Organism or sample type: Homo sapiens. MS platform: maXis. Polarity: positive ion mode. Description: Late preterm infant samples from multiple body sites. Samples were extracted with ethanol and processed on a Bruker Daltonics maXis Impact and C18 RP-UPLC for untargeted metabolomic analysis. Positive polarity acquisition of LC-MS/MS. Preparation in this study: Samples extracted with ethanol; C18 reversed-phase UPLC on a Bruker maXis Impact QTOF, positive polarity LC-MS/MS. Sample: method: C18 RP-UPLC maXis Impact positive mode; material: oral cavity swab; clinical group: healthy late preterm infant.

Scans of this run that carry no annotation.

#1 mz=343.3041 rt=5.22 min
241.241; 12.74
240.238; 100.00
183.178; 5.59
163.079; 13.71
105.036; 15.10

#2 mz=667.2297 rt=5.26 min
610.265; 10.12
609.265; 52.44
550.250; 6.79
549.245; 27.10
489.221; 15.56
429.197; 7.24
354.111; 16.15
353.202; 8.53
353.108; 88.13
351.219; 5.08
338.116; 17.40
337.113; 100.00
335.227; 11.33
335.194; 10.97
287.170; 7.18
227.148; 26.29
169.104; 13.37
95.050; 5.69

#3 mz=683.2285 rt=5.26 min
389.230; 3.04
388.181; 3.34
387.179; 20.08
369.200; 4.11
369.168; 4.18
367.162; 4.14
367.123; 4.30
366.147; 17.43
365.144; 18.36
354.113; 13.77
353.237; 7.31
353.201; 11.07
353.108; 100.00
351.223; 5.93
351.194; 4.88
338.117; 9.49
337.113; 22.30

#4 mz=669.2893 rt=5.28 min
669.290; 100.00
610.271; 16.83
609.267; 54.88
550.249; 8.16
549.243; 26.00
490.223; 3.96
489.219; 14.01
429.196; 6.93
369.178; 6.06
354.113; 5.23
353.201; 6.68
353.109; 23.41
338.120; 5.72
337.205; 5.27
337.113; 25.66
287.171; 7.06
227.149; 18.95
169.106; 6.03

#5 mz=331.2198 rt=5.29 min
189.116; 3.45
165.058; 10.08
153.093; 3.12
150.067; 13.17
149.063; 100.00
125.098; 7.44
121.031; 5.48
105.036; 29.74
97.103; 3.81

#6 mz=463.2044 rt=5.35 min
463.206; 100.00
461.300; 2.37
461.260; 3.64
461.194; 1.04
348.120; 3.86
347.117; 17.16
271.125; 0.71
261.115; 1.02
245.145; 0.76
243.089; 0.81
234.083; 1.11
233.085; 5.04
161.100; 0.85
151.071; 0.80
149.063; 2.34
121.102; 0.92
119.087; 0.72
105.034; 1.38

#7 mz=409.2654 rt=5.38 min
409.265; 100.00
407.245; 9.45
389.236; 4.68
285.067; 2.96
273.101; 3.03
269.141; 6.23
247.096; 2.77
245.081; 3.20
215.022; 2.77
167.112; 2.67
165.129; 3.16
151.117; 5.83
149.097; 3.63
149.028; 5.27
135.086; 3.39
133.102; 3.06
131.087; 3.30
105.036; 2.96

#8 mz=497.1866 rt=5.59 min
497.188; 100.00
495.306; 7.43
495.268; 4.17
494.324; 3.14
375.154; 3.00
285.071; 6.09
278.076; 3.71
277.071; 14.72
262.115; 4.00
261.115; 28.10
233.083; 5.83
197.018; 3.26
165.130; 3.17
159.122; 2.80
135.084; 3.60
129.055; 4.92
125.097; 3.17
81.070; 2.91

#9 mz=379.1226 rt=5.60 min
379.123; 100.00
377.239; 6.83
377.201; 9.19
299.139; 5.40
285.071; 6.15
247.091; 6.52
215.134; 6.40
215.025; 12.92
151.114; 6.15
149.062; 11.36
145.106; 5.22
135.081; 5.09
123.082; 5.40
109.102; 5.15
107.085; 8.19
105.070; 5.77
105.035; 12.72
95.086; 9.62

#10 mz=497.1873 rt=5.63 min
497.188; 100.00
495.294; 1.93
382.102; 1.56
381.101; 7.83
305.106; 2.21
285.073; 1.81
283.180; 1.29
267.061; 1.71
261.113; 12.30
247.091; 1.72
233.082; 10.66
215.028; 2.52
157.086; 2.21
153.093; 1.32
149.062; 2.24
129.057; 1.29
107.088; 1.88
105.035; 1.77

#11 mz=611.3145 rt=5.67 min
611.319; 100.00
609.331; 15.01
437.216; 8.80
423.205; 18.65
399.080; 8.14
385.198; 9.00
369.205; 8.67
366.146; 7.21
365.140; 7.21
335.229; 8.86
263.085; 7.60
261.113; 8.47
227.128; 7.67
211.098; 7.47
197.083; 8.00
189.114; 9.06
177.116; 7.41
125.097; 9.00

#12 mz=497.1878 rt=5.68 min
497.188; 100.00
382.105; 5.96
381.101; 30.08
375.147; 1.03
277.072; 1.55
261.116; 2.49
234.087; 3.65
233.082; 30.35
157.088; 0.98
149.062; 1.16
129.054; 0.99

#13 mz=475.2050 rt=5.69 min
473.317; 5.51
473.264; 4.00
429.344; 4.13
355.176; 5.45
257.107; 7.39
193.089; 3.76
193.052; 3.36
163.078; 9.35
159.068; 3.92
150.065; 12.16
149.063; 100.00
149.026; 7.51
105.035; 17.90

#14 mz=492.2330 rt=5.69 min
489.298; 4.32
381.103; 21.94
277.074; 4.99
233.083; 24.73
193.088; 5.31
163.079; 14.40
150.066; 10.20
149.062; 100.00
149.027; 6.14
105.035; 15.87

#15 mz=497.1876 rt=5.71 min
497.187; 100.00
495.314; 1.18
382.105; 4.62
381.102; 19.53
376.159; 0.86
375.148; 3.81
305.105; 0.85
285.067; 0.69
278.076; 2.47
277.074; 15.88
261.115; 4.36
234.086; 3.18
233.083; 21.85
161.039; 0.70
151.115; 0.71
129.054; 6.77
105.035; 0.71
95.088; 0.75

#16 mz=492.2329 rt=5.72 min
490.292; 9.31
489.336; 13.12
489.296; 15.22
381.101; 25.54
375.149; 26.78
295.123; 11.72
277.074; 46.36
247.091; 8.93
233.085; 27.78
193.090; 10.56
193.053; 9.16
164.080; 17.77
163.077; 96.29
149.100; 9.86
149.062; 100.00
149.025; 55.52
129.052; 13.98
105.035; 55.81

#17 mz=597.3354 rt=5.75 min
597.335; 100.00
595.355; 46.44
594.365; 2.95
439.233; 2.83
437.219; 10.17
410.227; 3.18
409.228; 22.35
407.064; 5.83
395.214; 3.31
391.218; 2.85
387.247; 4.72
371.221; 3.76
337.110; 3.20
263.083; 2.93
227.131; 7.79
211.099; 7.04
149.064; 3.03
125.098; 5.43

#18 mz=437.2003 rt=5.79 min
437.201; 100.00
435.277; 71.09
371.216; 12.65
369.201; 12.85
353.200; 7.93
352.190; 5.74
351.185; 5.19
261.118; 5.26
261.051; 5.74
247.087; 5.81
243.094; 6.63
215.027; 13.88
109.104; 9.77
105.034; 12.65
97.067; 5.88
95.054; 5.95

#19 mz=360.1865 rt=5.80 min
215.025; 6.87
180.077; 5.02
179.073; 25.37
164.080; 13.89
163.078; 100.00
149.058; 5.43
139.117; 4.00
135.117; 4.97
135.083; 4.10
122.032; 6.35
121.031; 47.41
119.088; 4.15
106.040; 8.46
105.069; 3.95
105.034; 90.14
81.071; 7.07

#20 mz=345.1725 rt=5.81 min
345.175; 4.00
197.017; 5.04
164.082; 9.86
163.115; 3.81
163.078; 100.00
155.110; 7.24
145.102; 3.31
137.098; 9.78
133.103; 3.20
125.099; 3.74
121.105; 3.39
109.102; 7.32
107.089; 4.43
106.038; 13.67
105.072; 4.70
105.035; 92.29
95.088; 4.08
95.048; 6.01

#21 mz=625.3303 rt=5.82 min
625.330; 16.61
623.042; 25.71
622.039; 100.00
558.025; 4.08
540.014; 11.60
477.997; 4.06
437.223; 3.74

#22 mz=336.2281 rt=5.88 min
336.228; 100.00
295.255; 15.39
294.247; 51.69
285.067; 13.70
277.103; 13.13
269.112; 13.84
259.178; 13.28
247.089; 14.83
233.032; 11.72
216.027; 12.71
215.028; 26.55
197.015; 15.53
150.065; 15.67
149.063; 31.34
106.037; 12.71
105.034; 27.53
95.086; 26.69
93.072; 12.15

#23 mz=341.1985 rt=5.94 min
341.198; 13.53
339.118; 3.04
261.104; 3.27
259.170; 3.27
215.027; 4.48
164.080; 5.69
163.078; 82.67
161.064; 5.22
151.076; 4.36
149.062; 7.09
147.084; 3.66
109.103; 4.29
106.036; 5.11
105.035; 100.00
97.102; 3.00
95.088; 3.82
95.050; 4.32
81.070; 4.79

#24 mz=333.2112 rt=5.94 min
333.211; 5.82
331.191; 5.62
247.089; 4.28
215.026; 5.04
150.064; 11.07
149.062; 100.00
105.034; 34.79

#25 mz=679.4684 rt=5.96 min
679.469; 100.00
677.442; 3.87
368.220; 4.03
367.215; 21.00
367.156; 4.60
366.243; 2.55
366.145; 18.40
365.234; 10.12
365.201; 5.96
365.141; 84.67
363.127; 3.54
338.113; 7.02
337.109; 37.82
335.225; 13.57

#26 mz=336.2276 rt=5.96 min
336.227; 82.55
334.213; 52.96
294.246; 100.00
276.232; 35.86
217.077; 31.24
215.023; 51.64
197.015; 25.00
195.103; 56.57
179.006; 25.99
151.068; 25.33
150.064; 52.96
149.060; 44.74
105.034; 42.12

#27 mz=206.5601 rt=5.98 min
198.017; 7.60
197.014; 76.07
179.004; 47.83
168.993; 6.77
165.997; 7.77
160.993; 24.58
150.986; 20.09
117.003; 13.49
106.037; 10.88
105.036; 100.00
95.048; 12.93
77.040; 16.20

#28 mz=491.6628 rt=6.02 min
476.117; 7.79
475.113; 29.03
389.096; 9.03
371.086; 13.20
335.104; 11.68
334.101; 100.00
285.068; 8.86
267.058; 5.94
215.025; 11.30
197.015; 7.12
184.076; 3.70
179.004; 3.73
150.065; 6.38
149.061; 62.21
106.038; 3.37
105.034; 39.23

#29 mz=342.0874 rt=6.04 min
283.030; 23.35
265.017; 5.70
239.003; 18.29
230.998; 5.83
212.987; 16.65
195.013; 10.16
194.977; 3.68
177.001; 4.25
168.996; 9.14
163.078; 10.81
150.986; 17.77
150.065; 7.20
149.061; 59.28
106.038; 6.69
105.035; 100.00
95.050; 4.37
77.039; 3.85

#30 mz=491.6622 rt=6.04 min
476.116; 7.76
475.113; 27.98
389.096; 9.35
371.085; 12.54
345.069; 3.44
335.104; 12.62
334.101; 100.00
285.069; 8.97
267.058; 6.21
215.025; 10.80
197.015; 6.53
179.004; 3.78
150.065; 5.89
149.061; 61.87
106.038; 3.17
105.034; 39.75
